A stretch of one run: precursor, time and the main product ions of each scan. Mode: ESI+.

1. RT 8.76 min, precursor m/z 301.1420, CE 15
strong (>30%): 106.066 108.056 123.952 129.121 130.125 140.028 140.997 181.786 182.098 255.247 294.126 301.142
medium (5-30%): 101.989 124.840 135.913 138.099 139.847 168.158 196.895 224.823 225.924 237.064 238.918 250.812 261.956 286.216 287.134 290.809

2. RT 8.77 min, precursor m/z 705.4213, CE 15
strong (>30%): 705.424
weak (<5%): 143.109 156.044 184.887 218.108 272.116 349.693 421.164 454.842 469.245 479.487 486.273 496.824 504.899 515.765 531.591 573.317 578.256 586.828 592.555 640.736 649.614 652.998 662.359 662.371 674.855 694.144 698.636

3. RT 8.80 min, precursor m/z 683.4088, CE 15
strong (>30%): 683.411
weak (<5%): 193.013 216.926 343.222 410.912 414.954 421.224 463.250 471.246 505.125 508.279 512.891 554.418 576.548 587.770 595.848 603.643 606.817 613.338 617.871 618.364 619.295 620.319 628.847 634.354 640.351 676.987 679.622

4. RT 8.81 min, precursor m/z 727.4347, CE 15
strong (>30%): 727.435
weak (<5%): 186.911 237.117 315.181 326.838 333.027 367.833 371.226 402.788 434.194 478.747 493.901 515.775 517.757 533.820 534.005 548.911 570.879 602.271 620.820 632.286 636.767 636.878 638.180 663.323 663.622 684.367 698.432

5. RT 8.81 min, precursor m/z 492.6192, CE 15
strong (>30%): 140.066 170.026 174.015 176.064 189.125 203.138 234.982 241.921 243.888 263.899 287.273 289.122 291.021 308.932 326.841 328.929 351.160 359.039 360.800 367.826 382.341 382.835 389.207 395.091 423.321 423.457 426.784 449.234

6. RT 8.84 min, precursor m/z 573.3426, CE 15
strong (>30%): 573.342
weak (<5%): 139.986 186.915 200.773 201.874 203.037 231.967 267.138 273.318 278.832 294.113 297.771 306.668 331.038 336.410 346.801 374.942 380.926 396.466 414.345 416.010 416.045 465.928 482.731 518.634 523.974 533.986 549.012

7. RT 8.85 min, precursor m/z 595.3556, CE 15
strong (>30%): 595.358
medium (5-30%): 200.861 325.171 357.240 580.430
weak (<5%): 128.955 144.085 163.214 170.044 204.994 244.895 287.141 295.937 336.840 337.189 346.882 366.840 387.672 406.056 430.787 431.749 440.095 466.754 472.551 529.315 543.889 550.131 560.870

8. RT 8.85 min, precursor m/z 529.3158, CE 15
strong (>30%): 529.316
weak (<5%): 119.010 182.800 257.196 271.149 271.156 309.943 326.731 330.849 359.207 362.083 375.192 388.833 397.375 399.237 402.780 419.219 419.232 442.280 451.971 456.191 463.243 465.655 479.240 479.253 482.793 486.760 488.089

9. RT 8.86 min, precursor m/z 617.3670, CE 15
strong (>30%): 617.371
medium (5-30%): 128.116 345.238
weak (<5%): 119.088 218.965 226.954 228.201 259.163 280.959 282.876 287.167 295.187 346.237 385.163 390.816 435.221 480.374 482.792 484.955 525.027 551.313 564.225 567.728 572.874 585.828 586.743 599.526 606.017

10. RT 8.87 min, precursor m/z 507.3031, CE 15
strong (>30%): 507.304
weak (<5%): 180.209 184.889 218.935 257.010 271.156 272.728 321.212 322.863 347.695 349.268 361.201 375.201 382.836 386.898 391.188 392.194 413.170 418.335 437.220 438.887 455.286 457.260 462.765 463.760 473.750 500.255 500.822

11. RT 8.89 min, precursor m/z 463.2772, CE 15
strong (>30%): 463.278
weak (<5%): 108.864 112.014 115.021 149.161 173.095 174.212 199.095 207.022 207.084 243.119 272.121 296.216 308.751 326.687 331.177 331.338 355.715 355.901 356.241 375.196 375.666 391.195 401.710 413.480 434.482 434.526 456.278

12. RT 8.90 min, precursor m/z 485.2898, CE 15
strong (>30%): 485.291
weak (<5%): 110.981 113.964 122.016 144.094 176.991 183.101 193.973 228.208 229.111 234.982 241.921 262.078 284.813 288.149 303.149 306.844 310.795 345.075 372.884 378.386 390.190 407.118 442.073 443.404 450.989 465.043 481.330

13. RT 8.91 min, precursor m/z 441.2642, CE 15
strong (>30%): 441.266
weak (<5%): 111.043 124.999 126.063 138.905 176.041 183.100 186.080 188.147 193.088 243.122 243.139 245.142 252.178 265.040 318.160 322.993 324.168 326.845 347.171 351.147 369.013 369.217 374.236 376.130 396.205 404.773 419.227

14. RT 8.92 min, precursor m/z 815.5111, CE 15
strong (>30%): 815.513
weak (<5%): 729.412

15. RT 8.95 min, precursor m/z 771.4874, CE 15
strong (>30%): 771.486
weak (<5%): 127.039 685.373

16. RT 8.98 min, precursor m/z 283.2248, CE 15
strong (>30%): 106.066 109.121 131.957 134.094 134.099 143.052 158.031 166.081 173.079 183.856 198.893 215.043 216.107 259.300 268.125 268.147 283.225
medium (5-30%): 169.090 176.119 182.939 198.937 210.065 227.157 242.245 269.212

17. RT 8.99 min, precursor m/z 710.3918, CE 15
strong (>30%): 710.392
weak (<5%): 128.954 227.128 250.280 271.152 274.144 287.144 296.211 309.159 310.234 331.178 370.200 370.823 424.419 463.254 479.243 493.763 506.514 507.278 513.534 522.018 578.194 639.349 645.359 658.364 675.354 683.388 699.361

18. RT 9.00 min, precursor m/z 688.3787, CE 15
strong (>30%): 688.379
weak (<5%): 179.119 215.084 243.126 271.159 307.890 345.324 375.195 389.702 397.218 413.193 419.228 423.739 463.257 463.751 464.259 474.330 481.006 485.272 490.387 524.273 551.304 551.985 643.127 648.145 664.704 683.379 685.400

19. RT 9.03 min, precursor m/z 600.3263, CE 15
strong (>30%): 600.327
weak (<5%): 169.082 188.857 243.124 271.149 287.147 331.175 342.194 375.201 382.246 392.196 406.481 413.191 419.225 427.765 435.225 463.248 463.259 479.246 479.825 488.813 507.271 508.277 540.778 551.304 567.296 595.320 595.340

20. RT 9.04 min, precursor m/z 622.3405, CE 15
strong (>30%): 622.340
weak (<5%): 171.060 243.944 257.140 259.116 259.241 271.151 272.159 287.145 331.171 331.178 375.200 397.714 406.967 435.221 447.509 467.874 477.739 483.090 499.062 507.282 509.173 556.294 556.794 558.037 574.808 579.389 613.646

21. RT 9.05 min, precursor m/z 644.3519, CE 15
strong (>30%): 644.354
medium (5-30%): 271.148 280.884 299.103 309.083 326.815 328.686 354.982 416.765 481.041 483.731 536.217 544.900 562.455 577.379 606.096 619.165 638.655
weak (<5%): 189.017 200.044 331.178 363.057 367.895 385.176 433.404 492.589 556.270 583.158

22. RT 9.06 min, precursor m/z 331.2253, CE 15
strong (>30%): 106.069 240.271 246.885 331.222 331.229
medium (5-30%): 108.008 114.094 122.057 147.119 164.930 178.079 188.113 203.070 208.111 262.865 272.841 284.716 293.023

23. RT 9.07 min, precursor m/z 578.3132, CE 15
strong (>30%): 578.313
weak (<5%): 111.042 127.039 162.052 183.101 243.122 259.116 262.155 268.855 287.144 287.151 332.184 347.168 362.025 375.194 375.697 387.806 398.187 413.104 419.224 449.312 462.866 469.326 470.425 480.746 507.283 551.313 559.859

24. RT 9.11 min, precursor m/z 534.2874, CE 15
strong (>30%): 147.067 281.051 534.294
medium (5-30%): 144.936 166.085 199.099 231.101 261.140 268.123 282.048 283.745 284.034 299.057 316.180 326.967 339.837 341.020 354.039 391.073 415.037 441.855 442.825 447.951 479.073 518.379 518.740 519.355 532.393

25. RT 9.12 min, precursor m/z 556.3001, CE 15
strong (>30%): 149.023 158.029 181.103 216.922 266.879 271.252 308.903 316.874 340.157 358.255 380.825 444.885 488.258 497.267 501.256 517.159 520.143 521.606 526.354 529.847 553.401 556.305
medium (5-30%): 149.014 260.865 286.873 374.855 455.791 485.908

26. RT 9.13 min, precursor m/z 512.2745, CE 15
strong (>30%): 159.040 170.959 174.939 175.033 184.888 185.891 207.081 222.906 240.923 244.022 244.887 257.130 271.150 303.140 304.865 308.171 312.878 329.118 333.186 367.791 376.806 392.116 404.905 407.195 437.132 453.321 477.288 495.484

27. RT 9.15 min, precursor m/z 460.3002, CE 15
strong (>30%): 184.891 295.233 442.302 460.304
medium (5-30%): 114.092 120.988 128.955 133.981 138.906 174.995 180.905 188.135 200.954 205.078 218.990 237.037 260.738 266.870 295.284 303.145 324.939 343.218 345.802 347.113 360.998 373.269 380.246 435.078

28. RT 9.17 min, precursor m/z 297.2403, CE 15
strong (>30%): 107.903 153.086 189.903 221.124 238.232 241.254 242.302 262.996 263.925 297.236
medium (5-30%): 126.110 130.123 138.928 145.075 153.962 156.967 159.988 171.120 184.889 194.043 198.239 206.183 224.832 268.044 269.850 277.156 285.331 291.129

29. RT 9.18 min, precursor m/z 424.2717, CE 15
strong (>30%): 124.934 140.005 162.110 162.941 169.892 201.862 208.208 220.995 233.007 244.036 253.174 259.115 261.307 270.048 280.792 289.181 300.884 333.078 347.347 350.273 351.317 368.273 368.379 383.077 405.221 406.681 422.741 424.266

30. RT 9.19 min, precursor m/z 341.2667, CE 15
strong (>30%): 341.267
medium (5-30%): 199.086 297.163 299.045 323.931 326.845
weak (<5%): 170.945 190.136 191.138 202.874 254.140 256.164 284.878 286.832 306.207 316.139 319.144 324.687 325.698

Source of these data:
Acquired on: Waters SYNAPT G2-S
